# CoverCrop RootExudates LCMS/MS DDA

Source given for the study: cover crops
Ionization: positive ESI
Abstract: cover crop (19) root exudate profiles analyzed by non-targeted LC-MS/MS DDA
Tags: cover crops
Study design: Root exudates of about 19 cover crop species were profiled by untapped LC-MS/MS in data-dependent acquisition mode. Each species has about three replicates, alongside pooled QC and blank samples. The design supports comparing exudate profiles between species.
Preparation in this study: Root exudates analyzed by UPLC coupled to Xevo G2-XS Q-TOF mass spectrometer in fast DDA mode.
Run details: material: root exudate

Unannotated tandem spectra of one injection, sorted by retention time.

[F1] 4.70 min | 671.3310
m=135.089 i=37, m=181.084 i=54, m=361.086 i=51, m=473.683 i=100, m=482.147 i=80
m=509.254 i=61, m=554.232 i=51, m=558.803 i=66, m=567.261 i=57, m=610.220 i=47

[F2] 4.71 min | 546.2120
m=114.055 i=100, m=114.064 i=17, m=145.055 i=26, m=174.077 i=61, m=300.109 i=98
m=300.122 i=30, m=301.118 i=33, m=307.160 i=17, m=318.120 i=83, m=370.242 i=22

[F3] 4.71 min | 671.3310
m=112.092 i=46, m=160.075 i=44, m=331.211 i=100, m=425.218 i=37, m=482.146 i=67
m=511.204 i=44, m=512.286 i=56, m=568.189 i=41, m=612.343 i=57, m=642.189 i=38

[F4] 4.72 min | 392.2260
m=86.096 i=19, m=86.104 i=6, m=120.081 i=100, m=121.084 i=5, m=233.168 i=18

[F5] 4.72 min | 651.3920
m=86.096 i=3, m=211.146 i=6, m=211.156 i=4, m=231.128 i=4, m=231.139 i=13
m=306.164 i=4, m=328.187 i=100, m=329.176 i=5, m=329.192 i=13, m=635.336 i=4

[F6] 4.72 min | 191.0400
m=91.052 i=49, m=105.074 i=33, m=107.051 i=56, m=108.055 i=43, m=121.029 i=100
m=127.056 i=30, m=128.047 i=30, m=132.061 i=29, m=135.081 i=44, m=151.058 i=57

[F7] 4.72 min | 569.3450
m=154.100 i=24, m=160.075 i=20, m=184.079 i=18, m=211.147 i=100, m=317.143 i=22
m=324.117 i=61, m=325.183 i=19, m=439.261 i=24, m=448.732 i=19, m=456.285 i=31

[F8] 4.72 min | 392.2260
m=86.095 i=16, m=86.100 i=15, m=120.081 i=100, m=120.090 i=16, m=121.082 i=3
m=121.087 i=7, m=199.177 i=4, m=233.164 i=18, m=233.177 i=7, m=392.221 i=9

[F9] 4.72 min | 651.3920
m=130.066 i=5, m=133.089 i=7, m=211.145 i=20, m=231.138 i=15, m=306.209 i=6
m=328.187 i=100, m=329.176 i=7, m=329.199 i=6, m=421.281 i=6, m=421.295 i=6

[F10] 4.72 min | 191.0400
m=91.060 i=88, m=93.034 i=31, m=115.055 i=49, m=117.071 i=44, m=121.029 i=100
m=127.053 i=52, m=128.048 i=59, m=129.071 i=35, m=151.050 i=65, m=151.059 i=60

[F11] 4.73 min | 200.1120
m=156.082 i=4, m=157.089 i=12, m=184.112 i=100, m=185.119 i=62, m=186.124 i=5

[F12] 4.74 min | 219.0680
m=88.076 i=15, m=117.070 i=17, m=117.076 i=23, m=120.045 i=100, m=128.061 i=31
m=138.061 i=28, m=145.063 i=21, m=170.024 i=17, m=173.046 i=38, m=191.077 i=46

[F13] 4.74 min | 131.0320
m=77.036 i=33, m=77.041 i=28, m=78.045 i=20, m=91.053 i=30, m=103.060 i=14
m=104.050 i=100, m=104.056 i=40, m=105.052 i=12, m=116.068 i=9, m=117.058 i=10

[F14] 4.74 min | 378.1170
m=116.085 i=14, m=130.067 i=21, m=133.059 i=17, m=167.065 i=14, m=185.072 i=100
m=186.077 i=15, m=215.079 i=16, m=231.077 i=31, m=265.116 i=19, m=336.229 i=19

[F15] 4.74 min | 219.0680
m=117.069 i=26, m=120.046 i=100, m=128.063 i=20, m=130.089 i=22, m=138.052 i=54
m=138.060 i=37, m=144.065 i=22, m=158.073 i=20, m=173.042 i=44, m=205.091 i=30

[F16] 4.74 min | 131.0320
m=77.041 i=59, m=78.045 i=22, m=89.041 i=14, m=91.053 i=18, m=91.059 i=25
m=104.048 i=100, m=104.058 i=45, m=105.052 i=17, m=115.055 i=22, m=117.053 i=14

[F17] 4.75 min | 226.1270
m=118.066 i=100, m=120.079 i=23, m=120.086 i=15, m=123.081 i=14, m=124.081 i=10
m=145.074 i=58, m=162.100 i=12, m=170.104 i=8, m=196.117 i=12, m=211.133 i=8

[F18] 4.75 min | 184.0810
m=115.057 i=42, m=128.061 i=80, m=129.074 i=31, m=141.073 i=27, m=157.094 i=26
m=168.080 i=100, m=168.088 i=78, m=169.081 i=39, m=169.089 i=78, m=182.098 i=51

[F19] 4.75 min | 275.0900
m=130.070 i=5, m=158.033 i=14, m=158.041 i=14, m=188.046 i=5, m=214.026 i=51
m=215.035 i=6, m=242.022 i=33, m=256.100 i=32, m=257.108 i=100, m=258.108 i=13

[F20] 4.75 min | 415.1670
m=112.111 i=58, m=121.087 i=64, m=146.061 i=93, m=158.095 i=58, m=159.093 i=59
m=174.057 i=60, m=211.091 i=100, m=253.137 i=58, m=253.148 i=61, m=371.208 i=57

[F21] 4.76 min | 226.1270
m=79.054 i=11, m=118.067 i=100, m=120.088 i=14, m=123.081 i=20, m=145.075 i=68
m=145.090 i=11, m=167.092 i=11, m=170.114 i=11, m=197.109 i=12, m=211.132 i=11

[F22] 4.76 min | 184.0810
m=128.062 i=52, m=129.064 i=33, m=140.050 i=28, m=154.075 i=23, m=157.088 i=20
m=167.062 i=23, m=168.083 i=81, m=169.090 i=100, m=169.098 i=37, m=182.100 i=30

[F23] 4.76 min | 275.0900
m=158.032 i=19, m=158.039 i=46, m=158.048 i=10, m=186.030 i=19, m=214.029 i=93
m=242.023 i=53, m=243.022 i=7, m=256.100 i=37, m=257.109 i=100, m=258.112 i=20

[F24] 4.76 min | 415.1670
m=114.055 i=59, m=131.047 i=68, m=146.067 i=75, m=231.073 i=58, m=232.150 i=100
m=239.047 i=57, m=249.093 i=78, m=249.111 i=58, m=253.135 i=59, m=400.111 i=62

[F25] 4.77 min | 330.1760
m=122.098 i=7, m=216.140 i=14, m=217.143 i=6, m=269.110 i=15, m=284.203 i=100
m=284.227 i=5, m=285.204 i=13, m=285.215 i=8, m=313.099 i=5, m=315.185 i=17

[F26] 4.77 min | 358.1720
m=89.064 i=9, m=118.088 i=20, m=147.074 i=8, m=147.081 i=25, m=180.081 i=14
m=241.124 i=100, m=242.130 i=12, m=286.182 i=8, m=324.170 i=10, m=337.176 i=7

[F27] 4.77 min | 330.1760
m=216.141 i=27, m=269.107 i=10, m=270.180 i=6, m=271.102 i=8, m=284.200 i=100
m=284.212 i=32, m=285.211 i=27, m=313.104 i=8, m=315.184 i=25, m=316.186 i=6

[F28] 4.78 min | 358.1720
m=72.081 i=5, m=118.086 i=11, m=133.074 i=5, m=144.087 i=7, m=147.081 i=36
m=180.081 i=10, m=223.115 i=5, m=226.103 i=7, m=241.123 i=100, m=242.127 i=11

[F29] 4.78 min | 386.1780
m=123.087 i=10, m=175.090 i=21, m=211.050 i=100, m=212.052 i=10, m=212.139 i=11
m=239.045 i=42, m=241.108 i=11, m=287.102 i=39, m=318.060 i=26, m=318.074 i=34

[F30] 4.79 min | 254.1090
m=55.061 i=57, m=74.010 i=51, m=79.059 i=42, m=111.046 i=75, m=130.056 i=100
m=171.088 i=41, m=195.032 i=42, m=210.054 i=41, m=212.092 i=56, m=213.069 i=50

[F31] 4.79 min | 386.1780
m=168.142 i=35, m=174.055 i=18, m=181.054 i=17, m=211.047 i=86, m=211.056 i=100
m=239.049 i=75, m=259.105 i=21, m=287.102 i=34, m=318.073 i=22, m=341.203 i=22

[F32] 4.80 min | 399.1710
m=107.088 i=4, m=114.101 i=5, m=146.060 i=8, m=174.055 i=100, m=175.059 i=12
m=233.090 i=6, m=262.148 i=4, m=266.135 i=4, m=326.155 i=3, m=382.237 i=3

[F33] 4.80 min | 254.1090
m=113.018 i=54, m=121.109 i=100, m=128.048 i=68, m=166.071 i=79, m=172.078 i=60
m=173.056 i=53, m=181.073 i=49, m=184.078 i=89, m=236.140 i=72, m=237.121 i=49

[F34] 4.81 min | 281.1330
m=97.066 i=14, m=168.081 i=90, m=169.078 i=100, m=170.088 i=23, m=185.104 i=14
m=200.107 i=51, m=223.121 i=16, m=254.090 i=24, m=255.086 i=18, m=255.098 i=47

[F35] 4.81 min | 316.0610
m=255.088 i=8, m=281.098 i=10, m=282.103 i=100, m=283.102 i=6, m=283.113 i=18

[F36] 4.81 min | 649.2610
m=179.066 i=5, m=219.063 i=5, m=221.083 i=100, m=568.681 i=9, m=590.201 i=30
m=590.227 i=10, m=591.201 i=5, m=602.981 i=5, m=603.984 i=8, m=613.337 i=5

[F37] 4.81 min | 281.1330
m=130.064 i=19, m=168.077 i=44, m=168.087 i=15, m=169.075 i=100, m=180.080 i=19
m=200.109 i=71, m=222.120 i=21, m=254.077 i=15, m=254.087 i=14, m=255.090 i=55

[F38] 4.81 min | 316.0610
m=154.066 i=4, m=255.088 i=13, m=255.099 i=5, m=256.100 i=4, m=271.094 i=6
m=281.097 i=14, m=282.104 i=100, m=283.109 i=14, m=284.124 i=4

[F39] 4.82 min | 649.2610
m=221.083 i=100, m=221.094 i=21, m=222.080 i=23, m=292.103 i=18, m=469.236 i=37
m=590.196 i=31, m=590.216 i=48, m=591.208 i=46, m=602.981 i=71, m=603.979 i=24

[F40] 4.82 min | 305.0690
m=130.066 i=100, m=143.085 i=6, m=157.063 i=8, m=158.062 i=9, m=158.069 i=8
m=172.049 i=7, m=185.062 i=9, m=217.087 i=20, m=262.091 i=11, m=277.115 i=8

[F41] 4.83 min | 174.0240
m=115.059 i=21, m=119.051 i=100, m=119.084 i=17, m=119.092 i=24, m=131.031 i=18
m=131.038 i=69, m=142.078 i=19, m=145.063 i=31, m=146.061 i=43, m=159.032 i=26

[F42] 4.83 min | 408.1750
m=123.081 i=30, m=162.055 i=22, m=162.061 i=20, m=180.066 i=100, m=180.076 i=26
m=192.149 i=22, m=209.047 i=54, m=226.071 i=31, m=252.199 i=32, m=295.151 i=25

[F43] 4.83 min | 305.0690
m=130.065 i=100, m=130.075 i=22, m=157.067 i=17, m=158.062 i=34, m=217.090 i=17
m=234.093 i=14, m=245.079 i=21, m=262.080 i=22, m=273.098 i=26, m=277.107 i=18

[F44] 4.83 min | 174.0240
m=76.034 i=35, m=91.056 i=29, m=103.037 i=36, m=119.046 i=33, m=127.057 i=31
m=130.071 i=32, m=131.036 i=100, m=131.046 i=58, m=145.070 i=37, m=146.061 i=49

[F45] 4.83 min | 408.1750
m=119.090 i=34, m=121.103 i=31, m=133.105 i=32, m=162.054 i=36, m=180.060 i=42
m=180.069 i=100, m=209.057 i=43, m=264.148 i=35, m=373.106 i=28, m=390.195 i=52

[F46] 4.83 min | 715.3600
m=141.074 i=80, m=207.064 i=100, m=252.175 i=73, m=261.141 i=59, m=266.067 i=68
m=465.217 i=97, m=639.886 i=60, m=648.637 i=62, m=652.254 i=65, m=653.822 i=60

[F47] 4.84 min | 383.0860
m=174.056 i=100, m=235.076 i=20, m=262.070 i=22, m=263.072 i=99, m=290.053 i=19
m=308.069 i=29, m=322.085 i=23, m=323.092 i=27, m=350.081 i=15, m=351.086 i=27

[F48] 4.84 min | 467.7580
m=70.068 i=37, m=104.113 i=43, m=116.072 i=100, m=158.062 i=41, m=160.076 i=34
m=184.076 i=39, m=273.105 i=38, m=274.106 i=71, m=275.112 i=44, m=393.212 i=50

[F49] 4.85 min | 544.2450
m=130.060 i=58, m=145.066 i=49, m=264.102 i=52, m=316.159 i=50, m=351.087 i=60
m=356.202 i=71, m=383.123 i=100, m=411.099 i=53, m=468.171 i=53, m=501.177 i=90

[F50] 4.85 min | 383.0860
m=174.044 i=13, m=174.056 i=100, m=235.087 i=25, m=262.060 i=13, m=263.071 i=72
m=290.066 i=32, m=318.053 i=15, m=322.084 i=27, m=351.084 i=31, m=353.069 i=19

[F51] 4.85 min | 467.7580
m=70.066 i=28, m=72.085 i=26, m=104.107 i=21, m=116.071 i=100, m=158.059 i=25
m=184.076 i=84, m=274.112 i=68, m=275.122 i=23, m=378.124 i=21, m=393.215 i=18

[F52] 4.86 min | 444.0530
m=170.023 i=11, m=171.033 i=16, m=202.053 i=100, m=203.061 i=9, m=208.139 i=10
m=220.059 i=16, m=295.181 i=6, m=400.129 i=5, m=400.215 i=13, m=408.256 i=7

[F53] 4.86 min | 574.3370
m=120.081 i=16, m=142.089 i=18, m=160.074 i=20, m=233.164 i=26, m=261.156 i=29
m=261.167 i=76, m=262.169 i=39, m=315.207 i=19, m=360.229 i=100, m=361.228 i=20

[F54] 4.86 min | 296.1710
m=98.024 i=4, m=147.006 i=7, m=147.015 i=4, m=170.120 i=7, m=180.104 i=5
m=199.100 i=10, m=214.090 i=11, m=214.124 i=100, m=215.132 i=11, m=236.093 i=5

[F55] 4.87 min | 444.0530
m=128.057 i=9, m=159.011 i=10, m=202.051 i=100, m=208.133 i=9, m=218.116 i=10
m=236.120 i=10, m=384.132 i=10, m=400.218 i=12, m=427.191 i=11, m=427.262 i=10

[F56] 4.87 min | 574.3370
m=146.068 i=28, m=202.039 i=26, m=233.164 i=31, m=261.159 i=100, m=347.146 i=25
m=360.220 i=29, m=360.234 i=55, m=360.249 i=34, m=513.733 i=30, m=574.341 i=56

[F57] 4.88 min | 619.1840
m=160.076 i=6, m=162.044 i=12, m=207.067 i=100, m=281.101 i=14, m=487.151 i=6
m=487.169 i=9, m=488.160 i=6, m=539.586 i=5, m=562.377 i=6, m=576.416 i=11

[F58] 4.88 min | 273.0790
m=77.046 i=71, m=129.070 i=90, m=145.099 i=100, m=158.101 i=75, m=172.110 i=74
m=213.156 i=82, m=217.091 i=81, m=225.131 i=73, m=256.110 i=79, m=258.090 i=77

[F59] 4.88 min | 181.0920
m=79.055 i=30, m=91.055 i=63, m=93.068 i=48, m=93.078 i=27, m=95.083 i=37
m=95.089 i=45, m=105.071 i=100, m=106.077 i=26, m=121.100 i=35, m=123.083 i=63

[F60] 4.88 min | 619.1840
m=110.080 i=9, m=207.066 i=100, m=281.106 i=10, m=326.126 i=9, m=402.686 i=10
m=487.158 i=16, m=576.413 i=21, m=576.437 i=8, m=602.258 i=10, m=602.341 i=11

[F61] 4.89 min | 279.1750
m=97.039 i=12, m=97.045 i=6, m=98.026 i=7, m=115.050 i=48, m=115.058 i=10
m=173.054 i=5, m=197.134 i=11, m=198.094 i=7, m=201.046 i=100, m=202.050 i=10

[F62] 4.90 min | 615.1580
m=175.046 i=5, m=207.066 i=24, m=207.075 i=7, m=247.059 i=9, m=351.118 i=5
m=391.102 i=100, m=392.099 i=8, m=392.124 i=5, m=468.178 i=4, m=499.334 i=5

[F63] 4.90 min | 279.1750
m=73.038 i=5, m=97.039 i=14, m=98.023 i=13, m=115.051 i=78, m=123.002 i=5
m=151.095 i=6, m=168.115 i=5, m=173.052 i=8, m=197.129 i=9, m=201.047 i=100

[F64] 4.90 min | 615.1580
m=207.064 i=16, m=207.073 i=12, m=229.045 i=6, m=229.062 i=6, m=351.109 i=3
m=369.124 i=6, m=373.092 i=3, m=391.100 i=100, m=392.095 i=6, m=392.106 i=15

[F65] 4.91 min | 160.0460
m=89.039 i=13, m=90.046 i=16, m=91.053 i=9, m=101.038 i=6, m=102.046 i=22
m=116.050 i=7, m=117.058 i=100, m=128.049 i=13, m=129.059 i=13, m=145.051 i=18

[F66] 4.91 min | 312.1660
m=136.077 i=39, m=230.118 i=100, m=231.120 i=7

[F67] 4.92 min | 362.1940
m=73.030 i=45, m=89.062 i=100, m=96.089 i=26, m=102.066 i=39, m=121.093 i=32
m=151.126 i=28, m=262.159 i=49, m=263.137 i=26, m=345.226 i=27, m=362.192 i=62

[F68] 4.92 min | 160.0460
m=89.041 i=8, m=90.047 i=23, m=102.050 i=22, m=105.070 i=8, m=117.058 i=100
m=128.050 i=15, m=129.053 i=9, m=129.062 i=15, m=130.065 i=10, m=145.052 i=27

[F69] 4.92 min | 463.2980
m=70.074 i=48, m=112.109 i=40, m=113.060 i=84, m=129.068 i=51, m=160.080 i=61
m=181.053 i=43, m=251.211 i=48, m=419.217 i=43, m=419.234 i=100, m=420.229 i=86

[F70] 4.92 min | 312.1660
m=136.077 i=40, m=137.083 i=4, m=146.074 i=3, m=230.118 i=100, m=231.123 i=13

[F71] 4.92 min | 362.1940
m=79.060 i=37, m=80.054 i=59, m=89.061 i=100, m=144.078 i=38, m=172.161 i=39
m=213.120 i=46, m=249.058 i=38, m=262.143 i=85, m=287.151 i=38, m=347.091 i=44

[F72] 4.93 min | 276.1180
m=162.127 i=10, m=193.073 i=17, m=195.096 i=12, m=231.096 i=9, m=244.104 i=10
m=247.110 i=9, m=259.123 i=100, m=260.131 i=31, m=261.120 i=15, m=261.135 i=11

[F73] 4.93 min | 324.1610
m=98.101 i=11, m=112.111 i=12, m=181.077 i=30, m=184.112 i=13, m=221.067 i=11
m=237.084 i=17, m=242.115 i=100, m=242.127 i=85, m=306.204 i=12, m=306.217 i=22

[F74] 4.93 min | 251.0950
m=111.045 i=74, m=117.057 i=80, m=133.069 i=100, m=143.079 i=85, m=169.054 i=76
m=169.074 i=52, m=177.135 i=64, m=194.089 i=58, m=207.163 i=59, m=209.114 i=52

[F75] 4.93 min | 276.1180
m=193.081 i=10, m=195.095 i=9, m=195.104 i=9, m=232.101 i=9, m=235.111 i=10
m=244.098 i=10, m=247.113 i=11, m=259.115 i=30, m=259.127 i=100, m=260.123 i=16

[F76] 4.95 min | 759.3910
m=207.076 i=89, m=208.078 i=68, m=246.159 i=49, m=269.110 i=45, m=278.139 i=70
m=283.903 i=45, m=430.090 i=55, m=553.162 i=46, m=679.977 i=100, m=735.385 i=67

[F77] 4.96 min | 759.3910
m=160.072 i=6, m=203.125 i=7, m=228.088 i=7, m=497.332 i=11, m=502.685 i=12
m=582.201 i=6, m=696.388 i=6, m=715.373 i=8, m=729.309 i=6, m=759.399 i=100

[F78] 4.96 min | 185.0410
m=115.055 i=4, m=130.067 i=5, m=140.051 i=44, m=141.053 i=5, m=167.061 i=100
m=168.064 i=11

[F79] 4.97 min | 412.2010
m=70.066 i=97, m=112.084 i=40, m=112.091 i=23, m=155.089 i=24, m=215.095 i=20
m=233.167 i=16, m=251.125 i=100, m=313.284 i=19, m=349.191 i=17, m=349.206 i=56

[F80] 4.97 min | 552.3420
m=183.151 i=15, m=211.147 i=99, m=229.150 i=14, m=324.227 i=100, m=324.243 i=21
m=409.306 i=12, m=409.325 i=19, m=410.325 i=13, m=437.312 i=26, m=552.347 i=22

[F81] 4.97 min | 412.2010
m=70.065 i=73, m=112.086 i=70, m=155.096 i=57, m=215.086 i=27, m=241.123 i=17
m=241.137 i=14, m=251.115 i=17, m=251.128 i=100, m=349.193 i=37, m=349.208 i=35

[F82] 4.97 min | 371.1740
m=93.067 i=68, m=131.035 i=74, m=144.087 i=64, m=206.165 i=59, m=207.073 i=69
m=209.158 i=100, m=226.127 i=92, m=226.140 i=56, m=268.089 i=66, m=272.098 i=74

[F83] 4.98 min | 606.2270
m=107.049 i=4, m=110.070 i=18, m=110.078 i=10, m=135.081 i=57, m=136.087 i=7
m=156.078 i=100, m=157.079 i=5, m=357.137 i=5, m=606.227 i=3

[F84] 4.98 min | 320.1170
m=100.049 i=58, m=114.093 i=85, m=134.096 i=49, m=135.090 i=88, m=151.120 i=100
m=238.093 i=75, m=258.119 i=78, m=261.143 i=64, m=263.126 i=62, m=279.132 i=71

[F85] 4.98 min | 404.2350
m=81.071 i=31, m=84.079 i=100, m=145.056 i=44, m=180.024 i=58, m=213.069 i=30
m=228.104 i=37, m=247.145 i=35, m=253.984 i=35, m=279.085 i=33, m=344.225 i=33

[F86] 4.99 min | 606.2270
m=110.072 i=29, m=135.081 i=45, m=156.078 i=100, m=157.079 i=5

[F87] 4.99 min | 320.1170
m=100.110 i=61, m=120.085 i=77, m=133.074 i=82, m=144.057 i=100, m=167.066 i=63
m=279.119 i=86, m=279.138 i=94, m=302.213 i=75, m=304.168 i=76, m=306.146 i=76

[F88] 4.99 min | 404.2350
m=84.080 i=44, m=105.078 i=46, m=108.085 i=51, m=127.046 i=47, m=170.033 i=100
m=223.069 i=43, m=324.085 i=36, m=347.087 i=58, m=387.181 i=55, m=404.233 i=48

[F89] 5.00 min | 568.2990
m=104.107 i=64, m=133.101 i=9, m=184.074 i=100, m=510.304 i=12, m=532.311 i=15
m=550.309 i=20, m=550.335 i=9, m=551.282 i=10, m=551.313 i=15, m=568.292 i=30

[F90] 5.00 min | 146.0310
m=75.025 i=3, m=77.040 i=5, m=91.058 i=11, m=101.040 i=16, m=101.049 i=4
m=102.048 i=3, m=103.066 i=4, m=117.069 i=8, m=128.050 i=100, m=129.058 i=4

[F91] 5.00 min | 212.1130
m=67.059 i=25, m=141.063 i=20, m=167.059 i=18, m=182.102 i=55, m=196.110 i=100
m=196.119 i=93, m=197.082 i=23, m=197.114 i=51, m=197.124 i=59, m=198.119 i=18

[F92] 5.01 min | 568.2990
m=104.107 i=47, m=184.072 i=100, m=184.083 i=29, m=251.009 i=14, m=258.108 i=14
m=478.184 i=13, m=511.316 i=13, m=532.300 i=13, m=550.310 i=31, m=568.291 i=75

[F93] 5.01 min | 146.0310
m=101.039 i=17, m=103.055 i=6, m=105.074 i=13, m=116.065 i=6, m=117.056 i=7
m=119.089 i=5, m=128.048 i=100, m=128.055 i=55, m=131.062 i=9, m=131.075 i=5

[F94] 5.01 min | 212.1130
m=125.068 i=7, m=128.069 i=8, m=140.053 i=7, m=149.141 i=7, m=167.062 i=11
m=167.079 i=10, m=182.100 i=14, m=183.108 i=16, m=196.114 i=100, m=197.120 i=55

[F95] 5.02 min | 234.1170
m=121.028 i=10, m=134.061 i=100, m=135.061 i=8, m=152.071 i=75, m=174.093 i=13
m=179.091 i=8, m=206.083 i=49, m=206.094 i=22, m=207.093 i=89, m=217.168 i=10

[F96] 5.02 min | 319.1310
m=120.079 i=13, m=181.082 i=14, m=190.081 i=16, m=243.122 i=12, m=258.141 i=24
m=273.161 i=41, m=275.105 i=23, m=289.120 i=100, m=290.121 i=12, m=304.138 i=17

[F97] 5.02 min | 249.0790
m=91.053 i=43, m=112.079 i=54, m=119.087 i=46, m=133.064 i=52, m=133.071 i=61
m=167.050 i=42, m=193.094 i=45, m=206.085 i=51, m=206.099 i=100, m=249.082 i=48

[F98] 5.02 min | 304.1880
m=105.040 i=8, m=130.070 i=8, m=204.141 i=100, m=222.109 i=8, m=222.148 i=72
m=222.160 i=14, m=223.152 i=11, m=246.190 i=9, m=251.150 i=9, m=272.102 i=9

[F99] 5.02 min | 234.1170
m=105.078 i=27, m=134.062 i=100, m=141.071 i=23, m=152.068 i=62, m=152.074 i=45
m=171.125 i=23, m=206.086 i=40, m=207.079 i=21, m=207.089 i=35, m=207.100 i=32

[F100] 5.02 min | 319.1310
m=120.086 i=9, m=178.092 i=14, m=205.100 i=12, m=238.088 i=9, m=243.114 i=14
m=258.138 i=14, m=273.161 i=26, m=289.118 i=100, m=290.122 i=11, m=304.148 i=19
